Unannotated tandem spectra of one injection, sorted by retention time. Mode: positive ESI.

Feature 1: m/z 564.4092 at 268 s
ions <- data.frame(mz = c(284.3294, 285.3335, 286.3375, 423.3738, 423.3922, 564.4092),
  intensity = c(67, 100, 58, 5, 7, 24))

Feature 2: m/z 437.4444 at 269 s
ions <- data.frame(mz = c(88.1143, 98.9743, 100.1123, 149.0231, 150.0258, 217.0512, 261.0435, 294.1685, 375.2783, 376.2882, 376.3026, 377.1263, 377.2904, 377.3506, 392.2852, 419.3839, 420.3112, 437.4432),
  intensity = c(9, 5, 13, 21, 11, 7, 15, 6, 13, 5, 5, 53, 100, 8, 23, 9, 18, 68))

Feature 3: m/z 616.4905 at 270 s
ions <- data.frame(mz = c(149.0229, 205.0858, 279.1581, 338.3805, 616.4988),
  intensity = c(58, 41, 100, 35, 19))

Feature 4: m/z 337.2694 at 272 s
ions <- data.frame(mz = c(59.0632, 279.0984),
  intensity = c(100, 6))

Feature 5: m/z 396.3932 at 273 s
ions <- data.frame(mz = c(59.0632, 338.3449, 396.3957),
  intensity = c(88, 13, 100))

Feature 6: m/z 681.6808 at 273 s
ions <- data.frame(mz = c(344.3494, 496.2697, 552.3340, 608.3946, 664.4581, 681.6875),
  intensity = c(100, 6, 7, 7, 28, 31))

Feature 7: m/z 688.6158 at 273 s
ions <- data.frame(mz = c(270.3157, 298.3472, 688.6234),
  intensity = c(16, 100, 48))

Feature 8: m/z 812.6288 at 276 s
ions <- data.frame(mz = c(254.2848, 298.3092, 339.3837, 340.3207, 340.3939, 417.2581, 418.2593, 473.3189, 474.3224, 475.3292, 627.5299),
  intensity = c(11, 7, 4, 100, 95, 5, 6, 8, 20, 11, 4))

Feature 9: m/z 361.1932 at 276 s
ions <- data.frame(mz = c(155.0244, 249.0654, 305.1294, 361.1918),
  intensity = c(3, 46, 42, 100))

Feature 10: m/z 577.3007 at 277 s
ions <- data.frame(mz = c(298.3432, 299.3524, 495.2987, 577.3032),
  intensity = c(6, 7, 100, 28))

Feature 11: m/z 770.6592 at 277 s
ions <- data.frame(mz = c(297.3297, 298.3465, 361.1895, 417.2515, 473.3166, 474.3212, 475.3164, 475.3358, 491.3498, 492.3556, 770.6576),
  intensity = c(2, 43, 6, 11, 20, 8, 4, 2, 2, 2, 100))

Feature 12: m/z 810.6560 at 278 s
ions <- data.frame(mz = c(338.3783, 361.1929, 417.2562, 473.3165, 810.6562),
  intensity = c(31, 16, 26, 100, 69))

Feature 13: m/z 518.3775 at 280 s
ions <- data.frame(mz = c(249.0653, 305.1282, 361.1889, 417.2528, 473.3156, 518.3753),
  intensity = c(4, 14, 60, 42, 100, 88))

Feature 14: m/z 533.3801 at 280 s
ions <- data.frame(mz = c(305.1292, 361.1915, 417.2561, 473.3164, 474.3200, 533.3768),
  intensity = c(9, 44, 37, 100, 5, 45))

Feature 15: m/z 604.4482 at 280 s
ions <- data.frame(mz = c(132.1091, 132.1380, 149.0218, 205.0821, 279.1495, 309.2450, 309.2722, 326.2843, 326.3362, 326.3474, 326.3855, 441.3230, 587.4828, 604.4457),
  intensity = c(3, 67, 3, 4, 3, 6, 14, 17, 7, 4, 15, 8, 5, 100))

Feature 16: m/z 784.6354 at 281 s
ions <- data.frame(mz = c(361.1927, 417.2545, 473.3150, 784.6315),
  intensity = c(17, 26, 100, 72))

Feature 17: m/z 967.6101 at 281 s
ions <- data.frame(mz = c(495.2997, 907.4561, 907.4809, 967.6002),
  intensity = c(100, 16, 8, 76))

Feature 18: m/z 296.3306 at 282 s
ions <- data.frame(mz = c(149.0233, 205.0862, 279.1601, 296.3320),
  intensity = c(100, 17, 17, 22))

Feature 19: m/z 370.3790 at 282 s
ions <- data.frame(mz = c(59.0630, 88.1153, 282.3155, 312.3313, 352.3661, 352.3862, 352.4026, 353.3378, 370.3760),
  intensity = c(50, 3, 12, 20, 5, 4, 3, 12, 100))

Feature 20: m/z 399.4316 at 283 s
ions <- data.frame(mz = c(88.1129, 175.0167, 255.1957, 299.1632, 314.3290, 317.1110, 338.9624, 341.3565, 381.3231, 381.3788, 381.3992, 382.3461, 382.3765, 399.4284),
  intensity = c(100, 8, 16, 14, 7, 8, 9, 4, 8, 7, 5, 8, 15, 33))

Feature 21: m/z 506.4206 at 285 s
ions <- data.frame(mz = c(88.1126, 265.0634, 321.1288, 377.1844, 433.2503, 433.2700, 489.3143, 506.4190),
  intensity = c(35, 10, 13, 34, 28, 5, 100, 69))

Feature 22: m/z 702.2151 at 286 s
ions <- data.frame(mz = c(149.0455, 167.0503, 207.0284, 223.0633, 266.9995, 281.0533, 297.0765, 315.0953, 341.0204, 355.0685, 371.0978, 429.0880, 445.1244, 519.1502, 643.3221, 667.1472, 667.1908, 702.2173),
  intensity = c(2, 3, 4, 15, 9, 12, 7, 4, 16, 43, 46, 41, 32, 3, 3, 5, 10, 100))

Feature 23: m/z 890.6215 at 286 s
ions <- data.frame(mz = c(270.3142, 890.6120),
  intensity = c(99, 100))

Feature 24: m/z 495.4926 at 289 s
ions <- data.frame(mz = c(59.0631, 88.1124, 413.2662, 477.2313, 495.4882),
  intensity = c(10, 4, 100, 5, 69))

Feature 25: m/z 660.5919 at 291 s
ions <- data.frame(mz = c(184.0723, 270.3157, 660.5865),
  intensity = c(16, 100, 17))

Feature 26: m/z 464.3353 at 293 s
ions <- data.frame(mz = c(59.0614, 74.0983, 149.0262, 167.1038, 282.3083, 406.3700, 417.3210, 419.3190, 423.3805, 432.3878, 446.3918, 447.1239, 447.3537, 447.4075, 464.3288),
  intensity = c(11, 100, 7, 8, 8, 14, 5, 15, 22, 6, 32, 6, 6, 74, 20))

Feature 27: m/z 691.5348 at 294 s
ions <- data.frame(mz = c(184.0718, 301.1414, 413.2646, 691.5364),
  intensity = c(8, 29, 100, 27))

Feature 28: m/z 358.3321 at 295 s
ions <- data.frame(mz = c(177.1222, 228.1003, 256.9637, 298.3119, 340.3146, 340.3351, 341.0927, 341.3120, 358.3333),
  intensity = c(6, 6, 18, 4, 22, 5, 100, 7, 39))

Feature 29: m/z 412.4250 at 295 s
ions <- data.frame(mz = c(59.0620, 69.0708, 88.1098, 125.0936, 137.1319, 165.1550, 282.3239, 284.3005, 296.3283, 324.3224, 338.3785, 352.2475, 354.3794, 394.1928, 394.3890, 394.4293, 395.3908, 395.4076),
  intensity = c(34, 9, 11, 23, 9, 8, 13, 12, 11, 67, 77, 9, 75, 9, 41, 42, 100, 21))

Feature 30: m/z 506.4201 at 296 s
ions <- data.frame(mz = c(88.1130, 320.1484, 321.1553, 375.2195, 376.2125, 377.2170, 433.2822, 489.3397, 506.4182),
  intensity = c(22, 6, 10, 7, 14, 27, 21, 100, 22))

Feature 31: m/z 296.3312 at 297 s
ions <- data.frame(mz = c(149.0231, 205.0852, 279.1593, 296.3301),
  intensity = c(100, 16, 18, 22))

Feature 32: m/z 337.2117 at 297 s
ions <- data.frame(mz = c(57.0721, 59.0631, 279.0917, 337.2100),
  intensity = c(4, 100, 6, 61))

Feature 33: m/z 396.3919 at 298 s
ions <- data.frame(mz = c(59.0638, 83.0881, 118.1207, 119.0815, 177.1576, 229.9740, 284.3189, 284.3404, 297.2464, 320.3258, 322.3131, 322.3284, 338.1970, 338.3475, 354.3338, 379.2234, 379.3553, 396.3905),
  intensity = c(20, 2, 6, 1, 3, 2, 3, 6, 4, 2, 9, 3, 3, 13, 21, 2, 7, 100))

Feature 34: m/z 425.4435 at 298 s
ions <- data.frame(mz = c(59.0620, 88.1142, 99.0406, 172.9781, 283.3183, 298.3108, 299.1939, 327.3614, 338.3286, 338.3517, 365.2785, 365.3486, 366.3907, 367.2355, 407.3582, 408.3388, 408.3801, 425.4441),
  intensity = c(22, 49, 8, 10, 37, 25, 13, 13, 12, 32, 14, 14, 21, 11, 19, 28, 20, 100))

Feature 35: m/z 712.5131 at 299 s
ions <- data.frame(mz = c(88.1144, 322.3403, 434.4689, 630.4298, 652.4527, 695.5616, 712.5134),
  intensity = c(11, 10, 1, 7, 4, 1, 100))

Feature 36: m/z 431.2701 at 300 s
ions <- data.frame(mz = c(263.0829, 263.1036, 319.1443, 375.2126, 413.3875, 414.3472, 414.3831, 431.2638),
  intensity = c(17, 4, 29, 73, 5, 3, 20, 100))

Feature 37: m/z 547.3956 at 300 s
ions <- data.frame(mz = c(59.0632, 319.1403, 375.2066, 431.2700, 487.3306, 488.3421, 547.3955),
  intensity = c(4, 5, 17, 20, 81, 3, 100))

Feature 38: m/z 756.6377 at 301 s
ions <- data.frame(mz = c(270.3139, 366.3748, 366.4048, 721.5443, 756.6401),
  intensity = c(100, 6, 32, 7, 79))

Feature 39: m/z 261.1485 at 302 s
ions <- data.frame(mz = c(98.9764, 99.9855, 135.0858, 140.0069, 159.0281, 159.0374, 159.9945, 219.0545, 226.1680, 246.1245),
  intensity = c(100, 17, 7, 7, 21, 41, 21, 8, 25, 9))

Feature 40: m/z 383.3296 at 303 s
ions <- data.frame(mz = c(81.0691, 93.0677, 301.1393, 338.3426, 365.3916, 366.3689, 383.3296),
  intensity = c(1, 1, 27, 1, 1, 2, 100))

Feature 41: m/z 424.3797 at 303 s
ions <- data.frame(mz = c(59.0628, 71.0495, 99.0462, 282.3134, 298.3124, 326.3419, 350.3399, 351.3380, 364.3655, 366.3660, 381.3756, 389.3748, 406.3911, 406.4246, 407.3314, 407.3580, 407.3870, 424.3816),
  intensity = c(3, 2, 3, 9, 4, 5, 1, 7, 3, 3, 4, 4, 3, 8, 5, 4, 2, 100))

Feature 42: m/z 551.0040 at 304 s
ions <- data.frame(mz = c(58.0697, 140.1433, 491.2019, 494.9328, 551.0090),
  intensity = c(2, 10, 2, 4, 100))

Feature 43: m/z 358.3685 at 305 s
ions <- data.frame(mz = c(254.2836, 256.2993, 272.2936, 338.3762, 340.3745, 341.0958, 341.3582),
  intensity = c(14, 32, 29, 4, 100, 17, 6))

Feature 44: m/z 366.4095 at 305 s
ions <- data.frame(mz = c(88.1132, 284.3344, 366.4059),
  intensity = c(100, 5, 27))

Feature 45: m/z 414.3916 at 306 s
ions <- data.frame(mz = c(88.1132, 142.1222, 189.0137, 190.0166, 252.2745, 254.2891, 270.2755, 301.1380, 302.1418, 338.3401, 340.3552, 347.3231, 358.3794, 365.3340, 396.4197, 397.2813, 397.3754, 414.3895),
  intensity = c(31, 17, 31, 15, 29, 14, 14, 17, 76, 97, 51, 21, 24, 27, 66, 17, 36, 100))

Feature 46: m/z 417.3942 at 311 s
ions <- data.frame(mz = c(59.0627, 69.0730, 85.1019, 135.1088, 149.0276, 164.1146, 225.2628, 256.2054, 296.3315, 301.1438, 335.1271, 341.3440, 368.3537, 399.3291, 400.3357, 400.3714, 417.3892),
  intensity = c(10, 3, 7, 2, 7, 2, 9, 5, 15, 5, 14, 7, 4, 17, 31, 17, 100))

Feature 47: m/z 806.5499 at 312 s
ions <- data.frame(mz = c(184.0718, 262.2533, 415.2631, 528.5110, 530.5355, 546.5266, 564.5273, 599.4954, 621.5580, 661.4728, 665.5353, 708.5825, 708.6377, 726.5195, 726.5914, 806.5543),
  intensity = c(12, 12, 6, 6, 2, 14, 3, 3, 4, 7, 3, 60, 3, 4, 22, 100))

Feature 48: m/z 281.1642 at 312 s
ions <- data.frame(mz = c(122.0335, 149.0227, 150.0271, 151.0282, 206.0883, 207.0918, 281.1664),
  intensity = c(4, 59, 80, 100, 7, 19, 23))

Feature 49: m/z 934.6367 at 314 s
ions <- data.frame(mz = c(415.1736, 471.2401, 527.2999, 563.2291, 581.2387, 583.3646, 619.2863, 637.3016, 639.4298, 675.3498, 693.3629, 731.4133, 749.4274, 787.4897, 805.4955, 843.5380, 861.5535, 934.6392),
  intensity = c(4, 5, 9, 3, 5, 2, 3, 8, 2, 5, 11, 7, 19, 1, 6, 1, 3, 100))

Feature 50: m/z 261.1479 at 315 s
ions <- data.frame(mz = c(98.9769, 99.9788, 109.0609, 140.0009, 141.0035, 144.9348, 158.9941, 159.0350, 160.0057, 160.0387, 200.0221, 200.9664, 201.0605, 201.0705, 261.1501),
  intensity = c(100, 45, 8, 19, 19, 5, 10, 10, 15, 25, 17, 23, 11, 6, 26))

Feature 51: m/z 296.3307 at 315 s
ions <- data.frame(mz = c(149.0234, 205.0849, 279.1580, 296.3313),
  intensity = c(100, 16, 17, 28))

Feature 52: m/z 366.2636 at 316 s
ions <- data.frame(mz = c(88.1135, 366.2650),
  intensity = c(100, 29))

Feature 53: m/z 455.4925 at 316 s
ions <- data.frame(mz = c(88.1147, 284.2924, 368.3894, 413.2813, 414.2693, 455.4959),
  intensity = c(30, 9, 100, 8, 64, 39))

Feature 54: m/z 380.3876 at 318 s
ions <- data.frame(mz = c(102.1289, 251.0473, 298.3083, 380.3889),
  intensity = c(100, 5, 11, 56))

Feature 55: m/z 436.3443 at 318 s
ions <- data.frame(mz = c(149.0221, 167.0332, 261.0401, 275.1631, 279.1547, 284.3212, 306.1971, 353.1777, 376.3542, 377.1304, 391.2891, 394.3682, 395.1131, 419.3051, 419.3324, 419.3750, 419.3899, 436.3479),
  intensity = c(58, 13, 7, 3, 6, 2, 3, 3, 3, 13, 42, 15, 6, 13, 14, 5, 8, 100))

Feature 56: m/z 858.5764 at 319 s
ions <- data.frame(mz = c(184.0704, 283.0244, 312.3725, 651.5208, 673.5109, 673.5402, 673.5898, 673.6468, 700.4639, 711.4208, 723.5491, 760.5922, 798.4194, 798.4513, 798.4872),
  intensity = c(9, 8, 10, 14, 100, 62, 12, 12, 9, 15, 12, 14, 6, 22, 29))

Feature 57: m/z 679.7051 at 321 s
ions <- data.frame(mz = c(340.3577, 679.7103),
  intensity = c(100, 32))

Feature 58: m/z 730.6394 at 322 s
ions <- data.frame(mz = c(149.0215, 284.3301, 312.3630, 340.3949, 391.2811),
  intensity = c(5, 5, 75, 100, 20))

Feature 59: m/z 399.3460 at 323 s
ions <- data.frame(mz = c(59.0622, 199.0798, 256.9699, 283.3171, 299.1660, 312.3582, 322.3501, 339.3441, 340.3590, 341.3553, 341.3785, 357.3531, 357.3732, 364.3311, 381.3535, 381.4311, 382.3933, 399.3414),
  intensity = c(12, 4, 8, 18, 12, 4, 4, 9, 100, 23, 6, 22, 6, 10, 23, 17, 4, 19))

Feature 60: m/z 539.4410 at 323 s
ions <- data.frame(mz = c(59.0648, 219.1718, 251.0897, 252.1212, 261.1161, 261.1352, 281.0501, 312.3468, 312.3708, 313.3568, 481.2587, 494.5974, 494.9822, 497.3024, 522.1240, 522.4066, 522.4344, 539.4420),
  intensity = c(13, 3, 3, 3, 4, 4, 2, 3, 21, 2, 3, 3, 5, 3, 3, 8, 4, 100))

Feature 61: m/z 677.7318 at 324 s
ions <- data.frame(mz = c(184.0718, 312.3625, 338.3476, 340.3540, 340.3681, 677.7415),
  intensity = c(100, 95, 6, 8, 7, 6))

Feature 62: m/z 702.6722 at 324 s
ions <- data.frame(mz = c(184.0728, 312.3626),
  intensity = c(9, 100))

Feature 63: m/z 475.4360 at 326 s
ions <- data.frame(mz = c(57.0729, 59.0636, 59.0715, 71.0913, 85.0792, 88.1125, 202.1465, 283.2991, 284.3356, 301.1492, 313.3656, 314.2745, 363.1575, 363.1976, 419.2333, 440.3742, 475.4340),
  intensity = c(2, 2, 2, 1, 2, 3, 5, 5, 11, 1, 1, 3, 11, 6, 10, 28, 100))

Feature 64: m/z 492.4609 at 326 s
ions <- data.frame(mz = c(102.1266, 283.3016, 341.3405, 475.4350, 492.4633),
  intensity = c(22, 6, 9, 100, 35))

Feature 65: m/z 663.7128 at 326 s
ions <- data.frame(mz = c(312.3625, 439.2126, 495.2621, 551.3093, 551.3344, 575.4666, 607.3908, 607.4171, 663.7101),
  intensity = c(100, 10, 17, 5, 15, 5, 14, 5, 26))

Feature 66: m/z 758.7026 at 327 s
ions <- data.frame(mz = c(312.3630, 368.3512, 758.6999),
  intensity = c(100, 7, 35))

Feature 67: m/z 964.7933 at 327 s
ions <- data.frame(mz = c(312.3625, 964.7914),
  intensity = c(40, 100))

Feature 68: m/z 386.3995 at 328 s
ions <- data.frame(mz = c(74.0969, 144.1327, 280.3046, 282.3155, 297.2889, 298.3041, 298.3206, 326.3417, 327.0767, 333.2509, 368.3524, 369.1089, 369.3354, 369.3555, 386.3985),
  intensity = c(2, 3, 12, 18, 2, 8, 9, 11, 5, 2, 41, 6, 2, 5, 100))

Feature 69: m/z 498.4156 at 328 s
ions <- data.frame(mz = c(137.0954, 165.0893, 193.0855, 211.0960, 312.3600, 440.4458, 463.3767, 498.4138),
  intensity = c(5, 77, 21, 30, 4, 4, 100, 70))

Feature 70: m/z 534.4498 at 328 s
ions <- data.frame(mz = c(88.1131, 256.3039, 307.0983, 307.1142, 363.1668, 363.1867, 419.2308, 439.1162, 439.1448, 475.3003, 517.3416, 517.3854, 534.4489),
  intensity = c(49, 3, 3, 3, 18, 3, 9, 3, 4, 17, 28, 3, 100))

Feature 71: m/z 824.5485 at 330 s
ions <- data.frame(mz = c(184.0711, 264.2715, 312.3649, 455.1839, 455.2009, 457.2029, 546.5156, 564.5227, 564.5414, 625.4948, 625.5311, 639.5167, 639.5374, 726.5875, 737.4437, 744.5687, 744.6071, 824.5564),
  intensity = c(3, 7, 10, 12, 6, 4, 7, 4, 8, 3, 10, 5, 3, 60, 24, 3, 10, 100))

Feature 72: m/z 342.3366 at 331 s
ions <- data.frame(mz = c(58.0688, 282.3157, 301.1400, 342.3390),
  intensity = c(7, 51, 100, 77))

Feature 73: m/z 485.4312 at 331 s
ions <- data.frame(mz = c(59.0626, 132.1389, 301.1440, 384.3689, 384.3905, 485.4331),
  intensity = c(30, 43, 8, 6, 4, 100))

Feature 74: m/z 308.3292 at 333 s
ions <- data.frame(mz = c(57.0715, 59.0628, 70.0724, 134.0978, 149.0239, 151.1017, 266.1462, 266.1624, 273.1272, 291.2376, 308.3292),
  intensity = c(1, 1, 7, 4, 4, 2, 4, 1, 5, 7, 100))

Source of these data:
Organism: Mus musculus
Sample: time: 24 weeks of age; treatment: high-fat diet; strain: C57BL/6; material: dorsal root ganglia
Title: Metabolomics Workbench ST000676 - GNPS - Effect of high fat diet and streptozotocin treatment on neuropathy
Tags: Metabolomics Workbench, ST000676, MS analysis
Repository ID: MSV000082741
